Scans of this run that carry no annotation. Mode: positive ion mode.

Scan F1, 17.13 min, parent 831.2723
peak_mz	184.0247	464.5449	487.3600	559.3795	576.2188	586.4023	629.5641	643.3800	644.5562	645.6187	669.1295	673.2814	686.3570	688.3941	689.4906	711.6555	743.1700	746.2799	762.4725	771.4106	772.6806	773.4127	780.7869	784.5518	785.5515	794.7055	796.2745	813.4983
I	9	8	26	5	5	5	11	13	6	9	6	14	5	10	19	100	6	12	5	14	9	13	6	15	11	8	5	9

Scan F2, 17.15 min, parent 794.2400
peak_mz	281.0527	282.1459	283.0905	355.2360	356.0479	357.1473	373.0918	374.1554	375.2370	430.3069	431.1116	432.1125	433.1495	446.2014	447.0839	448.0604	449.1730	504.1663	505.0942	506.1176	507.1145	521.1514	522.2095	523.2217	729.2351	744.0087	745.1896	759.1888
I	4	6	7	4	4	11	9	4	5	7	15	7	12	4	12	7	7	8	27	25	34	10	4	7	4	11	100	42

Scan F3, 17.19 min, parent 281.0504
peak_mz	135.0869	149.1231	150.0740	153.1207	168.1188	181.1367	182.2214	204.9897	206.0121	207.1139	220.9315	239.0983	245.1901	263.1768	264.2782	265.2046	266.9499
I	8	7	11	7	3	15	7	43	45	100	11	10	18	72	26	21	7

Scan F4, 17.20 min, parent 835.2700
peak_mz	206.9931	281.0155	357.0709	359.9224	370.7911	468.4519	507.4924	535.4078	616.9276	635.3987	648.0647	649.5346	661.5458	673.8619	689.5294	690.5723	691.8690	721.9052	735.4387	750.7746	761.7003	762.3369	763.1194	767.0393	777.8185	785.4449	789.5218	817.5693
I	48	26	12	41	11	16	27	33	22	11	38	17	20	19	95	54	50	28	29	42	38	81	42	18	17	13	100	57

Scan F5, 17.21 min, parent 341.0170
peak_mz	95.1138	267.2450	281.0432	285.3220	299.2424	305.2822	323.2668	324.9458	325.9965	326.9538
I	10	10	9	20	4	3	7	100	57	8

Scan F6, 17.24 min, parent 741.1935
peak_mz	281.0109	298.9603	341.0251	355.1053	429.0471	461.0233	495.4932	503.0040	535.3380	549.0561	557.5416	558.4772	578.4751	615.4675	637.1397	653.1686	656.2763	666.5131	681.3604	682.4035	702.2137	704.7122	722.7071	723.5696	724.5650	731.2302
I	23	3	5	5	20	3	8	40	4	5	13	7	3	3	3	3	7	3	100	36	3	8	6	19	11	4

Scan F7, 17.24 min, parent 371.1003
peak_mz	149.0446	266.9987	268.9787	281.0511	285.0094	299.0616	355.0699
I	6	97	5	15	100	6	91

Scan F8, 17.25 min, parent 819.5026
peak_mz	96.9529	156.9549	184.0738	195.0417	216.9738	346.2480	396.1806	434.6989	439.1276	461.3014	495.1910	526.3589	544.3215	676.8746	780.3438
I	5	5	10	31	5	6	5	5	35	100	43	6	5	5	7

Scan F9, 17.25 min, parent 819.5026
peak_mz	761.4404
I	100

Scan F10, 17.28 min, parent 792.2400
peak_mz	281.0322	282.1158	283.1068	341.0040	355.0608	356.0996	357.0605	371.1848	372.0557	373.0437	429.1703	430.1455	431.0598	445.1337	446.1512	447.1027	503.0349	504.1842	505.0768	520.1545	521.0784	727.1536	741.0594	742.3461	743.1886	757.1387
I	6	3	8	5	8	5	11	6	5	3	15	8	20	8	7	11	24	20	61	5	11	4	8	20	100	47

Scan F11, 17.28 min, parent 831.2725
peak_mz	345.1667	388.3674	389.2162	500.5458	502.3647	577.3628	584.3484	586.3062	587.0118	613.6559	614.2664	629.3777	630.3660	643.4202	672.5137	673.6329	688.4587	689.4945	704.5175	763.6075	770.6496	771.4606	772.6352	773.5557	781.3994	785.8015	795.1396	813.3301
I	19	42	25	23	15	15	15	83	23	18	24	87	27	72	57	32	28	53	20	63	32	55	22	26	15	100	41	36

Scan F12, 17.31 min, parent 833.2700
peak_mz	184.1490	235.0781	265.1629	281.1447	356.0508	430.2717	466.5431	495.3538	519.2974	526.3590	533.4544	567.2402	580.5714	591.9310	629.4400	644.3427	645.5667	717.4377	743.2184	746.7917	748.0410	777.6595	798.7730	815.4321	816.0533	824.7405
I	63	13	25	15	94	33	11	29	40	22	60	99	21	15	25	24	81	13	55	35	45	67	25	100	26	30

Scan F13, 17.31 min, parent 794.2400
peak_mz	281.1407	282.0630	283.1921	355.1031	357.1575	372.1770	373.1794	374.2731	430.0521	431.0593	432.0364	433.1219	447.1666	448.1129	449.1221	503.1470	504.1572	505.0832	506.2173	507.1345	521.3201	522.2938	523.2057	668.7571	744.4750	745.2629	759.1669	794.2390
I	8	5	10	7	13	6	12	9	17	12	14	13	10	8	14	6	10	34	30	28	8	7	7	29	35	100	39	11

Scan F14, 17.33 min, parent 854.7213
peak_mz	370.1927	440.1336	482.5044	496.1960	497.2050	670.6616	796.6743
I	4	27	6	61	4	100	14

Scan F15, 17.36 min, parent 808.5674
peak_mz	184.0255	222.0742	341.0501	366.2723	425.1943	477.3329	478.3166	537.2656	550.3738	606.4039	620.4346	621.4178	622.4549	648.4820	649.4594	650.4315	666.4265	762.5897
I	48	11	4	3	4	7	5	46	5	15	12	82	6	10	25	100	55	36

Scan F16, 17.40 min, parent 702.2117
peak_mz	184.1566	189.1077	246.1850	271.2036	369.2093	401.2770	403.7795	433.2998	474.9482	503.2542	522.1071	563.2120	579.1226	593.7017	595.1390	616.7504	641.6191	643.4614	644.5787	645.3792	646.4921	650.9821	667.2456	672.9457	673.7385	683.6594	684.7628	685.6622
I	17	4	4	6	4	73	4	4	5	18	4	19	15	4	100	4	4	6	4	5	4	9	51	8	4	11	14	28

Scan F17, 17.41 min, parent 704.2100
peak_mz	184.2030	295.2572	373.9195	377.7934	378.7365	385.4097	402.4623	403.4934	404.4951	478.2812	564.1733	565.2415	595.2747	596.9440	597.6649	630.4134	642.7773	645.3618	648.4489	653.2758	660.5786	669.0581	674.0327	685.4354	686.4886	687.5773	695.1673	696.1268
I	97	10	20	9	12	9	33	64	13	10	12	10	27	100	15	9	9	21	10	16	9	64	9	17	54	25	9	14

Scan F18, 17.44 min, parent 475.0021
peak_mz	85.0831	99.0911	113.1448	149.0114	155.1491	167.1960	169.1512	219.1595	245.1279	289.1732	300.1992	302.6849	303.2951	307.1491	316.2919	317.2948	321.2773	335.2365	363.1771	414.7596	417.3099	418.2445	419.4215	439.2271	441.3653	457.5168	458.9939	459.8411
I	27	63	25	12	34	4	31	4	6	100	4	10	34	32	4	62	24	27	4	10	11	5	10	6	5	24	47	14

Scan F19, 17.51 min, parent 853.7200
peak_mz	448.3390	492.3723	493.4917	551.3385	552.3707	553.3741	582.2715	583.1894	584.2457	615.2232	627.3347	669.5807	670.7278	671.4355	694.4849	740.5792	741.6338	793.5258	794.5004	795.6639	796.7615	797.6043	801.5032	802.4673	803.4757	817.5286	835.5662	836.6422
I	4	10	4	8	20	21	6	12	11	3	3	5	5	5	5	11	8	9	25	100	4	10	13	11	17	5	5	5

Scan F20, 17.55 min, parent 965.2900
peak_mz	487.2061	551.4526	629.7094	639.9595	652.6363	694.2642	740.5670	741.5541	742.6507	799.4420	805.4903	823.4606	825.5136	830.1208	846.5350	879.4005	880.4201	882.6226	883.4317	898.5132	905.5259	906.7117	907.6198	914.4852	922.8900	929.5952	947.5538	948.8339
I	23	26	30	23	16	18	100	23	33	21	92	16	35	20	16	53	94	35	38	19	22	18	59	35	22	45	84	16

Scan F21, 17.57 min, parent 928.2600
peak_mz	281.1039	283.0918	342.1178	355.0759	356.0991	357.0563	358.0290	359.0200	370.9745	372.0563	372.9870	374.1141	429.0591	430.1193	431.0728	432.0700	433.0769	445.0822	447.1369	448.1146	504.1417	505.1365	506.0823	655.2443	740.5830	891.2214	892.6411	893.2515
I	5	7	5	12	14	23	11	7	11	6	12	7	16	22	43	15	18	5	9	7	4	6	5	6	4	8	58	100

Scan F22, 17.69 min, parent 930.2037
peak_mz	896.1193
I	100

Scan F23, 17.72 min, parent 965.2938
peak_mz	579.2787	613.4269	616.4543	665.6071	670.5647	699.9599	705.7809	715.7689	726.3204	800.4505	802.7866	820.6228	849.3072	879.4773	880.7599	883.2790	891.2778	896.4120	902.0392	904.7066	905.8032	906.4476	907.5624	919.6905	928.5140	933.6307	946.5901	947.7055
I	23	20	13	19	26	17	18	18	15	15	18	17	17	39	19	16	22	33	25	28	46	19	59	43	28	46	29	100

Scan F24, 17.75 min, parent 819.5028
peak_mz	137.9953	184.0730	218.7479	252.9053	313.1189	369.1809	371.9964	392.9733	439.1277	447.2869	490.2717	495.1906	588.9451	635.4421	761.4420
I	4	9	4	4	5	7	4	3	39	6	3	78	3	100	8

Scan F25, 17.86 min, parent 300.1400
peak_mz	95.0728	97.0405	108.0287	129.1398	176.1069	186.9730	214.9259	216.2409	218.1527	219.0103	225.2579	229.0632	230.2229	231.9124	239.2069	240.1834	241.2628	242.0637	245.1711	247.1634	254.2811	256.0149	257.1215	258.9969	262.8398	268.0813	269.2394	283.2477
I	6	7	5	7	17	19	61	4	5	5	23	5	7	7	5	87	45	33	83	11	28	10	3	4	20	9	21	100

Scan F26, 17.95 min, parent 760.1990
peak_mz	149.0448	207.0323	223.0635	225.0429	266.9988	281.0509	285.0094	297.0820	299.0616	341.0175	355.0698	359.0284	371.1011	429.0882
I	4	8	44	12	18	56	18	4	24	19	100	8	6	11

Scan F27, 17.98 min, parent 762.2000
peak_mz	149.0446	207.0323	223.0634	224.0638	225.0562	266.9986	267.9986	268.9951	281.0508	282.0515	283.0480	285.0092	286.0097	287.0062	297.0823	299.0611	300.0609	301.0590	341.0170	342.0172	343.0150	355.0697	356.0702	357.0672	359.0278	429.0884	430.0889	431.0863
I	7	15	68	18	19	25	8	11	74	30	31	25	9	11	7	29	11	15	19	10	14	100	60	83	8	9	6	14

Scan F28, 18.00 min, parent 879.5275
peak_mz	181.0260	313.1198	369.1825	391.2243	523.3184	557.2067	579.3810	580.3846	613.2687	614.2729	669.3313	670.3365
I	7	15	25	18	3	24	100	15	53	8	31	5

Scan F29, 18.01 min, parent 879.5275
peak_mz	579.3820	613.2303	669.2940	823.4169
I	100	9	26	27

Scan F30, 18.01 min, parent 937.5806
peak_mz	637.5185	655.4722	676.5787	677.4373	761.0570	794.5960	821.4898	849.2870	879.4240	902.6826
I	4	3	10	4	4	4	3	9	100	3

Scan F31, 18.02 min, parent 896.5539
peak_mz	154.1761	172.9568	211.0860	222.0288	270.2762	293.8564	443.2025	596.4094	611.4023	620.5076	622.5035	646.3526	720.4567	768.3761	811.5666	866.4339	885.8359	896.5467
I	4	5	6	4	5	5	6	13	10	6	6	5	35	5	5	5	6	100

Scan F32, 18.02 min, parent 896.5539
peak_mz	255.1805	596.4111	611.3739	612.3298	617.4344	627.2247	720.4698	728.5095	766.4692	775.6766	778.4492	779.4183	780.3963	807.1686	811.3098	820.3204	835.8221	836.5793	838.3052	839.4668	840.4880	851.6978	854.5281	858.7352	860.4322	878.0624	879.3948	896.5669
I	2	32	20	3	2	2	4	4	2	2	15	3	10	4	4	3	2	6	29	10	5	2	2	4	7	6	42	100

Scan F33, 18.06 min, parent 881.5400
peak_mz	181.0261	182.0297	283.1099	313.1199	314.1235	315.1259	369.1826	370.1860	371.1888	391.2246	392.2281	393.2300	524.3234	557.2077	558.2100	559.2125	579.3812	580.3844	581.3878	613.2682	614.2724	615.2760	669.3322	670.3356	671.3389
I	18	3	4	19	15	6	26	28	11	19	20	8	3	12	28	20	35	94	100	20	54	49	7	24	33

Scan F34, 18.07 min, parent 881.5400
peak_mz	579.4676	580.4038	581.3250	613.2693	614.2667	615.2635	669.4257	670.3486	671.3225	824.5079	825.4534
I	42	100	64	4	9	5	9	23	17	22	29

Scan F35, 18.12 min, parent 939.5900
peak_mz	478.3970	479.2867	632.1957	668.5276	682.2913	683.3528	725.7333	726.7477	728.6509	776.7986	782.5357	824.6652	836.5995	844.5578	850.1293	854.7078	873.5435	879.4263	880.5545	881.6290	888.4684	889.5228	890.5279	896.7685	902.6221	903.6026	920.6580	921.6353
I	7	3	4	3	8	5	4	3	5	4	5	4	3	5	4	20	5	38	100	45	25	24	4	7	7	7	3	8

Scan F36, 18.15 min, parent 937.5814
peak_mz	464.6536	490.9838	538.5227	563.8282	722.6159	725.8503	726.7399	750.4945	753.3055	774.9509	777.6418	806.6625	820.5615	823.4901	835.6894	848.5610	849.2264	866.3323	877.5403	879.5590	880.4744	881.6503	888.6578	901.3713	902.5563	904.8093	912.6093	920.6995
I	5	4	9	6	8	5	6	4	4	6	5	6	8	5	6	4	19	4	6	100	11	6	7	7	6	4	9	6

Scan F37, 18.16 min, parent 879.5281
peak_mz	181.0258	313.1195	369.1821	391.2237	557.2060	579.3805	613.2679	669.3306
I	7	14	25	16	23	100	53	30

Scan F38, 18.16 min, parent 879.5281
peak_mz	579.4008	613.2867	669.3547	823.5004
I	100	9	25	27

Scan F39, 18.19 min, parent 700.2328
peak_mz	147.0654	149.0447	207.0324	221.0841	223.0635	225.0432	266.9988	281.0509	285.0094	299.0615	341.0175	355.0698	359.0282	371.1007	429.0883
I	4	7	5	3	22	7	22	40	21	16	34	100	14	5	7

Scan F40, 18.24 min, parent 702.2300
peak_mz	149.0448	223.0634	224.0629	225.0588	266.9988	267.9991	268.9971	281.0507	282.0513	283.0479	285.0096	299.0601	301.0576	341.0166	342.0173	343.0152	355.0696	356.0701	357.0669	359.0279	360.0286	361.0262	371.1021	372.1005	373.0991	429.0873	430.0872	431.0857
I	6	23	7	9	13	5	6	34	13	19	10	11	6	21	13	22	83	48	100	7	5	10	8	6	11	6	6	15

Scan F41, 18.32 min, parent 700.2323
peak_mz	147.0652	149.0447	207.0320	223.0637	225.0428	266.9987	281.0509	285.0097	299.0613	341.0176	355.0699	359.0283	371.1007	429.0885
I	3	6	5	20	6	17	36	17	14	31	100	13	5	9

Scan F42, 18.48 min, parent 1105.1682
peak_mz	609.0490	687.2932	755.5701	771.6560	830.6327	847.5040	863.9647	893.0448	901.6362	953.2807	965.1281	966.9935	981.3060	983.0404	990.4587	998.1642	999.1710	1040.9791	1047.5803	1048.5284	1055.0103	1068.3219	1070.0955	1071.0254	1071.6455	1073.2125	1087.8783	1088.7760
I	7	23	13	12	7	8	10	11	7	8	8	53	11	10	21	15	18	24	19	15	65	16	13	100	6	6	14	15

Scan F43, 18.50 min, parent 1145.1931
peak_mz	498.4742	571.5859	618.9243	633.8360	668.8411	754.5885	782.4811	793.3494	798.8031	831.2985	832.3760	864.5405	885.1587	935.5535	995.6562	1028.6149	1030.2402	1043.1984	1045.6404	1061.2715	1066.6887	1078.7347	1085.6184	1086.7603	1088.9611	1090.7780	1102.3682	1127.8300
I	56	64	30	31	24	66	44	36	52	28	30	47	24	65	39	27	93	50	27	100	26	36	25	52	89	32	41	63

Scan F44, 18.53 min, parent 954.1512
peak_mz	147.0655	149.0448	167.0553	207.0318	221.0842	225.0432	239.0950	266.9987	281.0510	285.0091	299.0615	326.9655	341.0178	344.9765	359.0297	400.9843	418.9953	460.9515	475.0048	534.9698	594.9365	608.9897	640.8499	654.9036	668.9556	712.8904	728.9224	742.9734
I	38	58	5	6	29	9	5	5	22	6	9	16	15	9	6	35	5	39	4	36	55	8	9	47	18	8	100	22

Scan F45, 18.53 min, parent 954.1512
peak_mz	817.0551	831.0963	905.0802	919.1198	921.0574	937.0881
I	13	12	100	7	23	8

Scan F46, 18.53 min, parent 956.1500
peak_mz	147.0656	149.0447	151.0417	221.0844	225.0418	281.0513	326.9633	341.0163	400.9841	401.9848	402.9825	460.9520	461.9504	462.9498	534.9692	535.9691	536.9673	594.9366	595.9364	596.9371	654.9035	655.9025	656.9030	670.9571	728.9258	729.9209	730.9216	744.9716
I	33	59	8	20	8	18	12	8	17	8	13	18	11	21	16	11	24	17	15	37	8	10	38	15	12	25	100	28

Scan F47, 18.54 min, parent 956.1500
peak_mz	819.0529	833.0974	848.9561	906.4902	907.1525	921.1096	922.4738	923.1716	939.1809
I	11	13	3	14	100	7	5	21	8

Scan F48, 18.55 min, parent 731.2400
peak_mz	184.0732	185.0767	237.0792	238.0798
I	100	14	56	23

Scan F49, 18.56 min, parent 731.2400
peak_mz	184.0824	237.0743	238.0891	681.3847	682.2181
I	16	9	4	14	100

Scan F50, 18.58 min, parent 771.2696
peak_mz	184.0911	587.5002	711.4685	712.4739	751.9722	752.6530	753.6696
I	7	4	100	57	3	3	4

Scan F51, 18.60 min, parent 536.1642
peak_mz	147.0655	149.0447	221.0842	223.0635	281.0508	299.0615	326.9657	341.0175	344.9763	359.0284	415.0365
I	21	34	13	9	100	40	14	16	10	7	43

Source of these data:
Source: Homo sapiens
Acquired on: LTQ Velos ETD
This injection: method: LC-MS/MS lipidomics, positive mode; clinical group: reference population, no known metabolic disease; material: cerebrospinal fluid
Title: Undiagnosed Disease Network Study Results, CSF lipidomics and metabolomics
